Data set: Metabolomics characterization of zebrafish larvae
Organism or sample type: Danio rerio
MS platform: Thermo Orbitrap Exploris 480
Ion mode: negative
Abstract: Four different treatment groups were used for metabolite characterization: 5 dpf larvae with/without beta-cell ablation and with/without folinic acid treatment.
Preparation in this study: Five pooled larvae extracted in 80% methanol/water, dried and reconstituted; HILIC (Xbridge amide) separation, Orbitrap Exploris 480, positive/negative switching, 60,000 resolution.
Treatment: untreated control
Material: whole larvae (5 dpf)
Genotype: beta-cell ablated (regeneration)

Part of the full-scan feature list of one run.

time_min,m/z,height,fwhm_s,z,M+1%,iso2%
7.46,342.522,2.5e5,3,-,-,-
7.46,267.962,2.2e5,5,-,-,-
7.46,454.976,2.2e5,3,-,-,-
7.46,232.902,2.0e5,7,-,-,-
7.46,319.044,1.8e5,4,-,-,-
7.46,382.114,1.7e5,5,-,-,-
7.46,134.018,1.5e5,18,-,-,-
7.46,199.001,1.5e5,3,-,-,-
7.46,136.024,1.2e5,20,-,-,-
7.46,278.950,1.2e5,3,-,-,-
7.46,116.072,1.1e5,18,-,-,-
7.46,333.080,1.0e5,3,-,-,-
7.46,278.489,9.1e4,5,-,-,-
7.46,223.046,8.7e4,7,-,-,-
7.47,201.026,6.5e5,7,-,-,-
7.47,184.010,5.7e5,13,-,-,-
7.47,198.983,5.7e5,5,-,-,-
7.47,587.979,5.6e5,5,1,28,-
7.47,219.023,5.5e5,3,-,-,-
7.47,361.452,5.0e5,3,-,-,-
7.47,520.004,4.6e5,5,-,-,-
7.47,285.049,4.5e5,4,-,-,-
7.47,260.089,4.2e5,4,-,-,-
7.47,319.973,3.9e5,4,-,-,-
7.47,185.028,3.8e5,9,-,-,-
7.47,292.488,3.7e5,5,2,22,-
7.47,176.943,3.7e5,5,-,-,-
7.47,238.981,3.4e5,4,-,-,-
7.47,264.039,3.3e5,4,-,-,-
7.47,191.067,3.1e5,3,-,-,-
7.47,202.120,3.1e5,6,-,-,-
7.47,286.478,2.9e5,3,-,-,-
7.47,240.107,2.7e5,3,-,-,-
7.47,358.066,2.5e5,3,-,-,-
7.47,175.946,2.3e5,15,-,-,-
7.47,338.989,2.2e5,9,-,-,-
7.47,516.973,2.0e5,3,-,-,-
7.47,314.880,1.9e5,3,-,-,-
7.47,270.985,1.9e5,4,-,-,-
7.47,187.010,1.7e5,10,-,-,-
7.47,457.036,1.7e5,3,-,-,-
7.47,219.062,1.6e5,3,-,-,-
7.47,272.110,1.6e5,5,-,-,-
7.47,252.924,1.5e5,8,-,-,-
7.47,445.097,1.5e5,4,-,-,-
7.47,262.032,1.5e5,3,-,-,-
7.47,301.953,1.5e5,3,-,-,-
7.47,234.914,1.4e5,6,-,-,-
7.47,262.093,1.1e5,3,-,-,-
7.47,320.452,1.0e5,5,-,-,-
7.47,320.110,1.0e5,5,-,-,-
7.47,376.022,9.8e4,3,-,-,-
7.48,293.486,4.5e5,4,2,36,-
7.48,264.474,2.2e5,4,-,-,-
7.48,300.455,1.8e5,4,-,-,-
7.48,302.452,1.3e5,4,-,-,-
7.48,393.490,1.1e5,4,-,-,-
7.48,96.976,9.6e4,3,-,-,-
7.49,310.003,9.5e4,5,-,-,-
7.49,135.042,6.0e4,5,-,-,-
7.51,319.091,5.4e5,5,-,-,-
7.51,311.080,4.6e5,5,-,-,-
7.51,312.083,4.4e5,4,-,-,-
7.51,445.053,3.6e5,4,-,-,-
7.51,635.188,3.2e5,4,-,-,-
7.51,318.591,3.1e5,4,-,-,-
7.51,623.166,2.3e5,4,-,-,-
7.51,312.579,2.2e5,5,-,-,-
7.51,316.589,1.5e5,4,-,-,-
7.51,357.104,1.3e5,5,-,-,-
7.51,166.995,1.0e5,12,-,-,-
7.51,634.184,9.1e4,3,-,-,-
7.51,70.800,7.8e4,3,-,-,-
7.51,185.011,7.6e4,7,-,-,-
7.51,283.104,7.1e4,7,-,-,-
7.51,478.004,7.0e4,5,-,-,-
7.51,144.049,6.7e4,5,-,-,-
7.52,306.066,5.5e5,4,2,38,-
7.52,212.085,3.6e5,3,-,-,-
7.52,346.055,1.7e5,7,-,-,-
7.52,333.029,1.5e5,4,-,-,-
7.52,373.102,1.5e5,4,-,-,-
7.52,163.025,1.3e5,20,-,-,-
7.52,886.058,1.1e5,3,-,-,-
7.52,310.578,1.1e5,3,-,-,-
7.52,257.114,1.1e5,3,-,-,-
7.52,171.030,9.6e4,7,-,-,-
7.52,196.073,9.2e4,7,-,-,-
7.52,99.009,9.2e4,16,-,-,-
7.52,306.462,9.0e4,5,-,-,-
7.52,207.015,8.1e4,7,-,-,-
7.52,248.023,7.9e4,3,-,-,-
7.52,285.114,7.3e4,5,-,-,-
7.52,307.998,6.9e4,3,-,-,-
7.52,190.024,5.9e4,4,-,-,-
7.52,735.035,5.7e4,3,-,-,-
7.53,240.977,2.7e5,5,-,-,-
7.53,121.033,2.4e5,14,-,-,-
7.53,300.950,2.1e5,3,-,-,-
7.53,91.044,2.1e5,5,-,-,-
7.53,269.089,1.9e5,6,-,-,-
7.53,147.030,1.7e5,24,-,-,-
7.53,129.019,1.1e5,23,-,-,-
7.53,96.976,1.1e5,7,-,-,-
7.53,158.939,1.1e5,8,-,-,-
7.53,166.095,1.1e5,3,-,-,-
7.53,115.004,9.2e4,22,-,-,-
7.53,119.017,9.1e4,12,-,-,-
7.53,118.918,8.8e4,5,-,-,-
7.53,255.039,8.6e4,5,-,-,-
7.53,886.368,7.8e4,7,-,-,-
7.53,131.059,7.1e4,4,-,-,-
7.53,184.028,7.1e4,4,-,-,-
7.53,233.155,6.7e4,87,-,-,-
7.53,310.126,6.6e4,3,-,-,-
7.53,145.014,6.2e4,4,-,-,-
7.54,350.107,4.3e5,4,-,-,-
7.54,159.077,2.4e5,5,-,-,-
7.54,265.068,2.3e5,4,-,-,-
7.54,251.962,1.8e5,4,-,-,-
7.54,261.132,1.8e5,4,-,-,-
7.54,278.976,1.7e5,4,-,-,-
7.54,359.109,1.7e5,3,-,-,-
7.54,246.489,1.3e5,5,-,-,-
7.54,281.972,1.3e5,4,-,-,-
7.54,492.982,1.1e5,5,-,-,-
7.54,659.028,1.1e5,4,-,-,-
7.54,347.121,1.0e5,4,-,-,-
7.54,457.085,1.0e5,3,-,-,-
7.54,212.065,9.5e4,5,-,-,-
7.54,261.109,8.8e4,5,-,-,-
7.54,188.035,8.5e4,5,-,-,-
7.54,165.085,8.1e4,3,-,-,-
7.54,358.085,7.7e4,3,-,-,-
7.55,166.088,5.0e5,3,-,-,-
7.55,189.052,3.6e5,4,-,-,-
7.55,217.003,3.6e5,11,-,-,-
7.55,273.465,2.7e5,5,2,39,-
7.55,271.070,2.5e5,5,1,27,-
7.55,220.119,2.2e5,4,-,-,-
7.55,365.135,1.9e5,6,-,-,-
7.55,258.075,1.9e5,4,-,-,-
7.55,203.104,1.7e5,5,-,-,-
7.55,250.021,1.5e5,5,-,-,-
7.55,206.103,1.3e5,3,-,-,-
7.55,191.031,1.3e5,7,-,-,-
7.55,291.168,9.9e4,3,-,-,-
7.55,307.981,9.8e4,7,-,-,-
7.55,450.162,9.4e4,4,-,-,-
7.55,265.995,9.2e4,4,-,-,-
7.55,356.099,8.5e4,4,-,-,-
7.55,317.110,8.5e4,5,-,-,-
7.55,301.108,7.8e4,3,-,-,-
7.55,334.437,7.7e4,8,-,-,-
7.55,257.474,7.4e4,5,-,-,-
7.55,146.082,7.2e4,5,-,-,-
7.55,329.010,6.9e4,3,-,-,-
7.55,283.114,6.4e4,3,-,-,-
7.55,158.057,6.3e4,4,-,-,-
7.55,886.289,5.9e4,6,-,-,-
7.56,112.052,2.4e5,23,-,-,-
7.56,355.088,1.2e5,5,-,-,-
7.56,169.995,1.1e5,11,-,-,-
7.56,122.970,8.9e4,9,-,-,-
7.57,481.977,3.9e5,7,-,-,-
7.57,402.011,1.6e5,5,-,-,-
7.57,281.480,5.9e4,5,-,-,-
7.58,287.125,4.3e5,5,1,19,-
7.58,341.075,3.3e5,5,-,-,-
7.58,272.973,7.9e4,5,-,-,-
7.58,318.965,6.8e4,5,-,-,-
7.58,111.020,5.9e4,29,-,-,-
7.60,237.989,6.3e5,7,-,-,-
7.60,494.000,1.9e5,6,-,-,-
7.60,486.220,1.3e5,5,-,-,-
7.60,149.072,1.0e5,4,-,-,-
7.60,195.033,7.2e4,14,-,-,-
7.60,385.102,6.5e4,5,-,-,-
7.61,217.989,1.5e5,6,-,-,-
7.61,321.060,1.4e5,14,-,-,-
7.61,513.315,9.3e4,4,-,-,-
7.61,278.983,8.4e4,7,-,-,-
7.61,809.808,8.0e4,5,-,-,-
7.61,226.128,7.7e4,5,-,-,-
7.62,216.028,5.1e5,5,-,-,-
7.62,196.036,4.3e5,18,-,-,-
7.62,537.002,2.3e5,6,-,-,-
7.62,289.116,2.0e5,4,-,-,-
7.62,810.309,2.0e5,4,2,122,-
7.62,457.036,1.2e5,7,-,-,-
7.62,271.473,9.1e4,5,-,-,-
7.62,301.483,8.4e4,5,-,-,-
7.62,195.114,8.1e4,4,-,-,-
7.62,281.031,7.7e4,4,-,-,-
7.62,320.461,6.7e4,5,-,-,-
7.62,85.030,6.4e4,22,-,-,-
7.62,256.902,6.3e4,12,-,-,-
7.62,193.984,6.3e4,3,-,-,-
7.62,532.158,5.8e4,5,-,-,-
7.62,308.992,5.7e4,4,-,-,-
